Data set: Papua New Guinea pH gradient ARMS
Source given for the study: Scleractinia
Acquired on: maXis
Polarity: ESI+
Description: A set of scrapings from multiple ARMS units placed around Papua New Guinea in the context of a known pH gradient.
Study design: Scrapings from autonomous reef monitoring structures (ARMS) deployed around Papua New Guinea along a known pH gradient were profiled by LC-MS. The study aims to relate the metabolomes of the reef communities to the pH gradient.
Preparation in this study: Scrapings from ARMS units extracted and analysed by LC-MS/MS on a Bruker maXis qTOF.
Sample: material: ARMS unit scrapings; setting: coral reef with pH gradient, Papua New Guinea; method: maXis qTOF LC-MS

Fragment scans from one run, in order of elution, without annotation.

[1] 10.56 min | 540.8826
m/z 72.897   109 / 90.977   130 / 123.045   112 / 129.985   285 / 130.991   165 / 132.987   133 / 158.964   296 / 159.967   173 / 174.939   88 / 185.019   139 / 197.971   189 / 198.954   85 / 200.953   999 / 201.195   61 / 201.954   160 / 202.105   77 / 203.028   107 / 226.954   317 / 228.097   130 / 242.914   117 / 254.946   160 / 265.961   141 / 266.960   91 / 267.777   88 / 273.865   53 / 295.165   181 / 311.953   144 / 313.075   96 / 336.937   170 / 339.119   83 / 397.190   93 / 496.179   75 / 502.510   96 / 503.315   67 / 505.805   64 / 540.890   128.

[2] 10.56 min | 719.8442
m/z 107.960   166 / 107.974   175 / 158.966   284 / 174.955   166 / 197.973   319 / 205.075   166 / 226.953   999 / 227.955   156 / 242.927   262 / 243.941   175 / 265.960   370 / 270.984   332 / 294.953   195 / 296.935   214 / 310.933   345 / 311.926   262 / 336.926   316 / 362.919   294 / 362.954   179 / 375.944   160 / 378.918   230 / 379.923   169 / 391.909   163 / 401.949   191 / 404.910   166 / 421.893   172 / 423.234   169 / 430.924   332 / 446.905   153 / 447.901   147 / 540.893   166 / 566.850   179 / 585.495   179 / 610.888   150 / 654.937   169 / 673.871   160.

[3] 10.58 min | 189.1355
m/z 108.923   49 / 131.070   127 / 132.077   118 / 134.094   999 / 135.098   102 / 144.078   130 / 148.111   72 / 149.120   291 / 150.120   81 / 159.101   116 / 160.107   86 / 172.112   102 / 173.108   118 / 174.116   132 / 175.212   44 / 189.136   141.

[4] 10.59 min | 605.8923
m/z 107.965   147 / 129.988   412 / 144.985   96 / 158.966   270 / 197.978   276 / 200.950   925 / 201.951   131 / 216.920   104 / 226.949   999 / 242.924   134 / 243.938   145 / 249.141   150 / 265.958   393 / 266.965   153 / 268.943   120 / 268.965   180 / 277.147   120 / 299.904   150 / 327.224   76 / 332.966   87 / 336.188   120 / 336.921   87 / 346.194   136 / 362.933   115 / 418.256   123 / 453.289   134 / 477.328   131 / 491.586   49 / 524.622   52 / 575.371   136 / 577.511   90 / 603.441   96 / 603.485   134 / 603.563   82 / 603.793   46 / 604.201   46.

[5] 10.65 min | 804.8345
m/z 158.965   195 / 208.894   136 / 226.952   999 / 227.953   146 / 242.914   124 / 263.165   130 / 265.972   136 / 294.945   239 / 362.924   388 / 430.915   422 / 431.921   127 / 433.390   168 / 446.969   136 / 472.921   143 / 498.910   258 / 529.897   177 / 532.911   183 / 533.885   149 / 556.891   155 / 567.892   155 / 575.115   183 / 598.846   130 / 599.840   127 / 600.879   226 / 634.871   571 / 636.894   130 / 663.658   236 / 669.197   130 / 671.459   189 / 702.853   152 / 704.885   282 / 709.135   133 / 738.383   143 / 744.816   199 / 770.866   152 / 801.574   152.

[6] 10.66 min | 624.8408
m/z 158.963   179 / 161.056   108 / 200.954   353 / 218.915   192 / 226.914   127 / 226.950   999 / 227.944   182 / 265.962   121 / 270.990   210 / 284.989   114 / 291.908   127 / 294.945   145 / 298.917   111 / 311.306   167 / 349.261   152 / 352.903   127 / 355.230   111 / 362.919   170 / 373.955   192 / 421.916   130 / 434.877   155 / 472.908   118 / 474.884   114 / 475.240   118 / 475.934   152 / 486.455   114 / 520.578   121 / 522.565   136 / 540.361   145 / 570.851   118 / 608.857   111 / 610.862   114 / 621.419   139 / 621.707   164 / 622.417   111 / 623.256   145.

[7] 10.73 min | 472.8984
m/z 129.985   363 / 135.000   176 / 158.963   196 / 159.969   166 / 197.975   173 / 200.953   999 / 212.837   53 / 226.950   170 / 267.093   107 / 330.898   130 / 404.314   80 / 432.141   180 / 433.338   137 / 462.117   140 / 469.328   80 / 471.358   173.

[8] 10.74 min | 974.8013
m/z 158.964   146 / 170.903   163 / 226.896   100 / 226.952   490 / 227.947   103 / 242.930   133 / 265.962   123 / 266.966   110 / 301.140   133 / 336.919   125 / 362.926   472 / 363.925   138 / 394.900   103 / 430.913   941 / 432.898   148 / 435.174   125 / 452.807   103 / 498.906   999 / 499.914   130 / 500.982   125 / 502.516   100 / 515.886   105 / 566.894   720 / 567.888   294 / 577.518   138 / 634.875   492 / 635.874   113 / 638.437   125 / 641.156   125 / 702.868   196 / 770.868   108 / 772.875   113 / 809.867   123 / 838.871   123 / 907.830   110 / 969.825   108.

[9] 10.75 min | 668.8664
m/z 158.967   430 / 160.965   128 / 226.952   999 / 227.953   250 / 259.139   168 / 278.180   139 / 295.948   131 / 327.906   142 / 362.930   563 / 363.925   136 / 375.111   160 / 396.884   116 / 404.918   125 / 420.879   171 / 430.913   436 / 432.919   122 / 434.904   113 / 446.153   128 / 465.219   110 / 474.221   113 / 498.900   189 / 500.938   154 / 540.959   107 / 555.230   165 / 556.764   113 / 566.901   407 / 570.856   247 / 582.873   125 / 599.095   139 / 599.548   151 / 617.427   107 / 634.842   171 / 634.890   134 / 637.276   125 / 638.483   128 / 666.600   180.

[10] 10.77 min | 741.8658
m/z 129.988   182 / 200.951   508 / 201.954   153 / 226.950   999 / 246.897   199 / 255.113   127 / 265.959   286 / 267.980   143 / 294.937   163 / 311.129   169 / 332.919   140 / 336.923   856 / 336.966   143 / 352.877   127 / 362.925   559 / 401.928   293 / 402.912   146 / 402.940   153 / 404.914   296 / 408.480   163 / 435.035   182 / 447.914   150 / 469.917   150 / 472.891   156 / 498.900   143 / 500.927   192 / 510.306   146 / 514.875   169 / 515.895   277 / 524.845   140 / 540.882   163 / 573.867   156 / 579.909   127 / 610.821   143 / 676.359   205 / 739.641   143.

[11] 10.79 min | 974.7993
m/z 158.961   160 / 197.977   79 / 226.951   290 / 227.954   89 / 242.930   181 / 265.959   76 / 270.992   81 / 305.137   87 / 327.227   97 / 352.887   94 / 362.924   253 / 430.915   999 / 431.921   178 / 432.933   84 / 448.930   95 / 498.901   367 / 499.924   95 / 540.863   97 / 556.850   84 / 566.888   398 / 566.970   120 / 567.012   99 / 567.887   135 / 572.028   87 / 599.053   120 / 612.878   81 / 633.114   79 / 634.879   411 / 641.147   84 / 702.864   115 / 703.841   89 / 724.830   79 / 770.855   84 / 838.841   146 / 905.745   77 / 906.815   92.

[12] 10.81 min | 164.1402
m/z 58.035   45 / 65.016   59 / 93.071   70 / 107.074   85 / 108.077   74 / 118.063   90 / 120.081   197 / 121.085   179 / 122.096   67 / 130.036   109 / 134.096   999 / 135.105   580 / 136.103   100 / 136.992   79 / 137.108   104 / 146.107   74 / 148.112   146 / 149.121   305 / 164.142   151.

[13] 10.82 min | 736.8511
m/z 158.962   371 / 206.869   138 / 226.956   817 / 227.956   135 / 232.898   166 / 265.958   166 / 266.960   129 / 294.937   166 / 336.928   280 / 336.960   145 / 362.931   622 / 363.936   122 / 366.904   160 / 382.311   119 / 394.912   126 / 420.895   122 / 430.918   999 / 431.930   261 / 462.921   189 / 472.913   135 / 488.860   135 / 498.906   245 / 531.865   176 / 532.948   135 / 537.917   135 / 566.900   273 / 567.890   151 / 598.941   160 / 634.878   264 / 640.163   148 / 702.868   528 / 704.886   141 / 709.851   226 / 730.692   160 / 734.074   154 / 734.560   138.

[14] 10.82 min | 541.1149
m/z 129.989   113 / 130.989   113 / 132.114   41 / 132.987   122 / 158.961   69 / 173.085   67 / 175.133   83 / 198.957   124 / 200.953   999 / 202.985   90 / 203.028   76 / 226.949   457 / 228.958   94 / 242.939   87 / 243.939   85 / 265.963   138 / 268.964   108 / 295.975   44 / 296.990   131 / 312.192   83 / 317.890   85 / 336.920   142 / 338.203   57 / 362.931   103 / 375.292   92 / 471.244   92 / 475.778   62 / 533.008   41 / 537.257   60 / 538.083   108 / 539.294   80 / 539.584   126.

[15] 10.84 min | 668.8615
m/z 149.020   390 / 158.961   858 / 188.001   180 / 226.950   999 / 227.958   170 / 228.957   147 / 237.148   160 / 250.160   121 / 260.910   134 / 265.962   151 / 278.970   183 / 294.942   485 / 350.974   160 / 362.924   898 / 363.932   138 / 378.832   167 / 404.929   183 / 405.226   144 / 430.914   649 / 431.917   147 / 445.224   124 / 466.219   170 / 469.922   151 / 472.904   134 / 498.902   357 / 534.005   203 / 566.894   226 / 567.897   177 / 568.903   183 / 599.460   183 / 630.366   154 / 634.890   193 / 666.471   147 / 666.544   193 / 666.620   138 / 667.355   124.

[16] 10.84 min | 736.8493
m/z 158.963   140 / 176.971   92 / 200.952   90 / 226.951   999 / 227.952   138 / 265.965   128 / 294.938   205 / 353.285   117 / 362.925   502 / 366.092   90 / 378.894   132 / 380.887   84 / 393.280   80 / 393.908   94 / 420.870   111 / 422.906   117 / 430.910   446 / 430.953   132 / 437.190   101 / 438.043   94 / 441.925   107 / 443.944   92 / 451.195   117 / 469.931   92 / 472.904   105 / 498.900   153 / 531.024   80 / 531.437   117 / 566.892   266 / 605.899   90 / 634.868   103 / 668.826   88 / 672.826   80 / 702.875   130 / 706.958   80 / 733.820   86.

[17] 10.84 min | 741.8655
m/z 129.993   117 / 158.960   117 / 200.956   330 / 211.769   104 / 216.926   109 / 226.952   999 / 228.963   99 / 242.924   191 / 259.135   114 / 265.959   579 / 266.972   99 / 294.942   236 / 311.938   104 / 335.944   135 / 336.932   236 / 362.932   257 / 368.892   117 / 371.105   102 / 401.941   170 / 404.916   320 / 430.920   147 / 436.175   109 / 437.169   119 / 470.932   155 / 472.869   119 / 472.903   107 / 499.962   127 / 557.882   102 / 563.476   137 / 571.483   109 / 579.293   112 / 608.876   137 / 641.523   119 / 668.836   104 / 692.790   132 / 711.822   150.

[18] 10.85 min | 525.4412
m/z 97.100   74 / 158.964   70 / 170.198   83 / 189.047   97 / 200.953   100 / 200.985   34 / 216.929   55 / 218.924   83 / 226.949   322 / 233.877   42 / 252.872   85 / 254.291   82 / 264.270   150 / 282.063   100 / 294.942   78 / 366.907   76 / 375.951   59 / 391.179   93 / 393.225   72 / 393.268   61 / 399.214   93 / 402.949   40 / 421.908   82 / 477.285   53 / 491.296   66 / 493.552   64 / 523.334   64 / 523.589   66 / 525.446   999.

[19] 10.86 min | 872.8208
m/z 150.132   124 / 158.962   166 / 226.949   999 / 227.955   152 / 242.920   115 / 256.970   107 / 264.927   155 / 294.938   107 / 295.947   121 / 336.918   127 / 341.063   121 / 362.921   312 / 430.909   217 / 431.925   166 / 447.890   158 / 472.920   138 / 498.895   110 / 530.877   113 / 532.914   121 / 566.880   118 / 568.887   132 / 626.857   163 / 634.878   203 / 635.026   124 / 637.938   132 / 664.852   129 / 666.860   113 / 667.852   121 / 668.876   113 / 688.014   115 / 692.810   138 / 693.590   129 / 702.858   203 / 704.852   138 / 734.838   113 / 770.841   127.

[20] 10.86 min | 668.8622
m/z 120.004   69 / 149.022   84 / 158.965   76 / 160.967   106 / 226.951   999 / 232.891   76 / 244.943   81 / 265.955   181 / 301.074   73 / 301.143   73 / 362.930   212 / 364.934   140 / 371.031   69 / 382.065   67 / 384.387   65 / 385.191   97 / 388.773   70 / 393.304   101 / 394.877   73 / 430.915   550 / 431.924   69 / 461.906   72 / 464.862   103 / 465.238   76 / 466.859   73 / 466.906   78 / 469.917   70 / 498.908   190 / 566.877   134 / 598.387   69 / 606.888   72 / 634.876   143 / 638.883   75 / 651.877   98 / 660.799   67 / 666.295   67.

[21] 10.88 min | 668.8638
m/z 90.980   132 / 158.963   248 / 160.929   109 / 174.943   109 / 183.217   232 / 218.912   87 / 226.950   696 / 227.120   78 / 228.956   112 / 242.921   100 / 256.989   105 / 265.958   82 / 294.942   192 / 328.897   216 / 336.962   132 / 362.925   616 / 363.919   103 / 396.894   120 / 404.924   100 / 430.912   999 / 432.917   107 / 462.868   100 / 465.221   94 / 469.930   94 / 498.894   138 / 502.888   100 / 530.963   105 / 531.252   98 / 532.477   120 / 566.880   214 / 603.572   127 / 634.876   230 / 636.470   94 / 640.825   114 / 650.870   103 / 650.905   107.

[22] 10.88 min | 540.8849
m/z 129.987   241 / 134.998   181 / 142.936   111 / 151.128   90 / 158.962   97 / 160.967   72 / 174.120   114 / 174.954   83 / 200.952   999 / 201.022   53 / 212.096   95 / 226.950   195 / 236.994   83 / 242.052   116 / 242.944   90 / 265.980   118 / 266.971   153 / 270.976   107 / 296.988   158 / 299.298   60 / 336.922   202 / 380.867   118 / 404.327   134 / 407.270   74 / 411.308   74 / 432.267   70 / 449.133   72 / 474.280   123 / 507.285   139 / 538.330   114 / 538.413   46 / 539.176   65 / 539.310   63 / 539.377   220.

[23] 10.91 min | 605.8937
m/z 98.886   124 / 106.946   168 / 107.965   174 / 124.046   198 / 129.988   161 / 158.957   181 / 197.967   476 / 200.951   999 / 226.947   885 / 262.873   141 / 263.092   114 / 265.959   818 / 266.967   228 / 269.732   151 / 291.152   111 / 303.894   148 / 311.940   111 / 317.160   141 / 336.929   339 / 362.921   154 / 368.366   104 / 378.915   218 / 385.260   117 / 396.033   144 / 401.885   127 / 404.907   114 / 434.905   127 / 439.149   158 / 475.324   107 / 519.259   114 / 534.471   144 / 538.426   161 / 563.392   154 / 603.331   181 / 603.409   111 / 603.458   174.

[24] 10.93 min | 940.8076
m/z 158.962   247 / 200.945   97 / 226.832   170 / 226.950   999 / 243.950   196 / 271.110   122 / 362.929   380 / 422.941   102 / 430.905   315 / 460.926   145 / 462.868   97 / 498.896   287 / 566.899   386 / 567.885   125 / 569.874   97 / 624.854   116 / 634.904   119 / 636.871   108 / 666.825   258 / 673.908   102 / 695.587   97 / 702.878   88 / 735.079   119 / 735.851   142 / 745.834   97 / 770.859   148 / 799.459   156 / 838.869   148 / 859.834   99 / 871.674   133 / 875.730   108 / 876.705   99 / 877.704   227 / 906.854   111 / 938.737   185 / 938.804   94.

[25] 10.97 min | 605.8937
m/z 108.054   105 / 129.988   101 / 158.964   133 / 190.975   96 / 197.976   66 / 200.951   999 / 221.964   98 / 226.950   492 / 228.957   121 / 265.066   70 / 265.962   162 / 268.943   101 / 269.201   96 / 336.925   174 / 337.134   86 / 344.216   68 / 363.237   100 / 365.680   80 / 367.105   86 / 371.154   78 / 373.939   90 / 375.943   80 / 378.935   113 / 399.321   101 / 401.208   74 / 430.906   84 / 446.884   78 / 447.919   74 / 500.099   78 / 564.434   80 / 582.242   78 / 586.543   123 / 603.376   125 / 603.414   68 / 603.423   111 / 603.531   84.

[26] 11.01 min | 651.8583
m/z 132.986   118 / 142.941   125 / 158.962   391 / 174.934   108 / 200.951   125 / 226.951   999 / 227.953   106 / 242.923   344 / 243.940   185 / 244.924   108 / 249.109   96 / 257.068   135 / 265.961   207 / 273.179   113 / 286.903   138 / 294.934   111 / 313.824   128 / 327.249   162 / 333.933   93 / 336.933   145 / 342.166   148 / 354.887   96 / 362.927   145 / 378.912   175 / 379.902   143 / 394.871   96 / 404.920   150 / 430.926   116 / 463.266   108 / 464.878   108 / 481.345   111 / 532.849   145 / 624.800   106 / 648.410   113 / 648.445   121 / 649.470   118.

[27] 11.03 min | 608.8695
m/z 129.990   123 / 158.963   123 / 174.943   117 / 197.975   180 / 200.950   572 / 201.957   138 / 216.917   141 / 226.948   319 / 227.958   114 / 242.929   126 / 243.941   171 / 244.927   144 / 265.958   144 / 265.996   226 / 266.966   120 / 268.959   138 / 270.986   247 / 333.966   274 / 336.927   999 / 337.921   138 / 338.938   123 / 353.101   196 / 362.923   259 / 363.950   138 / 379.915   175 / 383.295   114 / 404.914   527 / 406.957   111 / 446.884   156 / 447.912   114 / 469.921   190 / 472.911   120 / 493.560   144 / 542.133   162 / 564.202   160 / 607.300   223.

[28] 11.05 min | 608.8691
m/z 129.990   111 / 158.962   217 / 200.952   999 / 203.059   96 / 226.951   546 / 227.763   85 / 227.955   64 / 242.938   111 / 243.947   164 / 265.959   185 / 266.968   87 / 268.936   77 / 270.977   85 / 294.941   121 / 305.949   91 / 327.340   55 / 336.936   151 / 337.931   68 / 379.922   142 / 385.277   72 / 394.314   53 / 398.876   42 / 407.287   128 / 409.269   113 / 429.970   62 / 430.924   87 / 472.903   96 / 511.931   74 / 518.318   115 / 557.247   100 / 587.150   106 / 589.038   96 / 606.432   104 / 607.231   81.

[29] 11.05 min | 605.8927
m/z 90.977   120 / 129.984   168 / 158.971   93 / 169.081   99 / 197.969   107 / 198.948   72 / 199.957   99 / 200.951   999 / 222.971   84 / 226.949   460 / 242.926   88 / 243.929   82 / 244.946   76 / 265.958   248 / 266.970   105 / 268.939   93 / 273.064   130 / 294.935   82 / 301.216   118 / 330.842   93 / 336.932   170 / 365.136   72 / 366.906   90 / 371.879   93 / 392.731   82 / 399.182   86 / 430.920   80 / 443.931   67 / 446.905   65 / 456.876   107 / 471.372   86 / 491.295   109 / 542.486   78 / 546.214   74 / 590.149   103 / 603.446   69.

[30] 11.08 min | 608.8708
m/z 158.962   220 / 172.112   123 / 197.972   123 / 198.953   101 / 200.949   449 / 201.095   128 / 226.950   538 / 240.056   116 / 243.935   113 / 247.169   135 / 265.958   195 / 267.958   142 / 268.930   142 / 270.976   162 / 280.161   179 / 284.958   164 / 309.125   145 / 333.941   138 / 333.970   116 / 336.929   999 / 362.933   265 / 379.913   99 / 380.937   147 / 401.939   104 / 402.953   109 / 404.913   558 / 406.921   118 / 409.753   142 / 430.933   135 / 446.909   104 / 447.895   186 / 502.873   176 / 517.110   121 / 571.868   154 / 582.871   162 / 583.847   128.

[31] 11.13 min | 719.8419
m/z 129.990   120 / 180.104   87 / 184.070   108 / 191.152   87 / 200.961   136 / 226.951   999 / 227.955   102 / 242.926   173 / 243.944   319 / 243.988   122 / 253.904   130 / 265.955   90 / 265.978   85 / 270.980   94 / 294.936   181 / 309.980   85 / 310.908   96 / 311.018   106 / 318.962   85 / 336.925   92 / 338.920   108 / 362.925   108 / 378.910   283 / 379.912   153 / 404.918   79 / 430.915   102 / 447.903   79 / 449.125   87 / 463.216   85 / 465.219   108 / 472.930   98 / 498.894   98 / 507.403   87 / 514.895   112 / 601.127   81 / 650.425   83.

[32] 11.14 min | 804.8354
m/z 125.096   116 / 136.133   136 / 149.090   165 / 158.962   247 / 226.952   999 / 227.953   133 / 243.939   119 / 270.237   121 / 283.121   114 / 294.939   143 / 362.921   490 / 394.890   175 / 401.938   194 / 430.915   407 / 432.931   114 / 445.283   143 / 463.885   124 / 464.888   116 / 491.446   109 / 494.557   126 / 495.456   109 / 498.906   480 / 499.899   119 / 504.056   126 / 528.876   133 / 567.902   158 / 600.103   121 / 601.855   129 / 634.870   177 / 634.890   158 / 635.895   138 / 665.705   148 / 702.860   320 / 703.874   116 / 783.889   116 / 800.577   184.

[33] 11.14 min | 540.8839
m/z 107.966   134 / 129.987   231 / 130.993   217 / 135.007   190 / 158.964   183 / 176.968   169 / 200.950   999 / 226.952   389 / 265.967   172 / 266.959   169 / 270.990   176 / 280.085   69 / 287.194   141 / 336.923   100 / 344.221   207 / 363.181   69 / 379.909   127 / 380.709   59 / 380.969   65 / 397.935   193 / 405.266   155 / 407.135   124 / 452.202   172 / 475.331   83 / 538.300   148 / 539.256   162 / 539.358   155.

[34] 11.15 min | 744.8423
m/z 129.986   134 / 174.941   140 / 200.950   200 / 226.949   321 / 255.948   134 / 265.962   745 / 268.950   180 / 294.943   321 / 336.924   701 / 362.929   504 / 380.907   207 / 381.284   170 / 401.937   328 / 404.912   307 / 405.935   190 / 415.279   190 / 422.300   187 / 430.912   454 / 446.901   150 / 447.897   160 / 465.446   160 / 469.927   237 / 470.919   177 / 471.922   167 / 472.783   154 / 472.903   999 / 489.269   160 / 537.901   160 / 538.923   234 / 540.892   615 / 541.903   140 / 563.835   157 / 607.919   164 / 651.880   160 / 677.143   177 / 707.964   137.

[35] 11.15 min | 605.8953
m/z 128.953   192 / 129.987   500 / 150.125   196 / 158.962   688 / 159.964   207 / 172.112   211 / 197.978   200 / 200.950   770 / 201.977   155 / 221.076   200 / 226.950   999 / 227.953   211 / 228.951   248 / 243.935   207 / 265.961   825 / 265.986   274 / 266.968   155 / 294.945   166 / 297.240   130 / 301.199   155 / 305.097   133 / 310.920   152 / 320.994   196 / 336.920   396 / 353.106   152 / 362.928   170 / 366.896   170 / 369.787   166 / 381.319   189 / 431.404   192 / 446.885   148 / 537.313   144 / 586.515   189 / 603.396   170 / 603.435   248 / 603.496   166.

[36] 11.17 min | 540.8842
m/z 129.999   190 / 132.038   67 / 135.000   130 / 158.979   215 / 174.956   104 / 175.974   95 / 198.000   206 / 200.972   999 / 201.226   44 / 203.003   127 / 226.973   95 / 237.992   79 / 242.945   210 / 243.964   72 / 243.992   76 / 265.996   227 / 267.009   111 / 268.961   132 / 281.334   150 / 297.013   81 / 297.054   86 / 310.969   155 / 311.036   104 / 322.177   97 / 405.957   86 / 473.377   72 / 499.467   81 / 525.352   99 / 533.756   97.

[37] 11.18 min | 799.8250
m/z 90.988   93 / 130.002   139 / 136.129   164 / 158.988   158 / 216.952   204 / 217.133   121 / 218.947   158 / 226.974   999 / 265.976   133 / 271.000   127 / 362.957   136 / 404.983   148 / 405.981   124 / 430.965   235 / 432.959   130 / 456.865   136 / 459.058   124 / 469.980   130 / 524.887   145 / 540.334   121 / 545.509   111 / 556.915   111 / 557.916   201 / 566.974   198 / 583.913   186 / 595.930   145 / 598.937   121 / 622.982   99 / 628.434   111 / 690.945   118 / 692.903   127 / 693.651   133 / 702.962   111 / 766.537   118 / 796.817   167 / 797.615   118.

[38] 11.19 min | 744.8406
m/z 158.985   162 / 159.986   134 / 179.080   144 / 200.972   162 / 216.203   202 / 226.975   748 / 246.137   183 / 265.996   431 / 294.975   140 / 301.249   168 / 310.953   131 / 333.985   137 / 336.967   419 / 337.138   140 / 362.963   214 / 385.241   159 / 385.280   140 / 401.976   385 / 402.977   162 / 404.955   416 / 405.951   177 / 406.653   140 / 425.104   159 / 431.974   195 / 446.929   159 / 470.962   140 / 472.958   999 / 490.935   134 / 498.951   131 / 540.950   477 / 608.956   214 / 640.549   171 / 651.974   165 / 712.990   134 / 718.905   205 / 728.051   147.

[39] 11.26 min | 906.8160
m/z 158.963   202 / 226.952   686 / 227.957   114 / 228.928   57 / 232.890   63 / 265.959   53 / 294.940   139 / 309.154   62 / 353.926   54 / 362.928   622 / 363.931   156 / 409.151   54 / 430.149   74 / 430.918   999 / 430.984   69 / 431.919   120 / 434.706   56 / 437.195   60 / 443.895   52 / 498.905   350 / 499.889   60 / 540.886   64 / 550.341   57 / 565.345   53 / 566.889   276 / 567.892   104 / 568.889   55 / 573.242   53 / 634.091   63 / 634.882   146 / 692.844   76 / 702.860   117 / 770.857   81 / 838.855   122 / 902.747   64 / 903.741   63.

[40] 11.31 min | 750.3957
m/z 189.086   56 / 216.921   41 / 218.916   41 / 226.950   47 / 242.924   53 / 265.966   47 / 333.194   55 / 362.928   49 / 369.284   62 / 434.922   57 / 582.870   44 / 666.854   41 / 693.374   45 / 709.385   999 / 710.387   340 / 711.379   415 / 711.508   50 / 712.389   181 / 713.393   92 / 748.570   40.
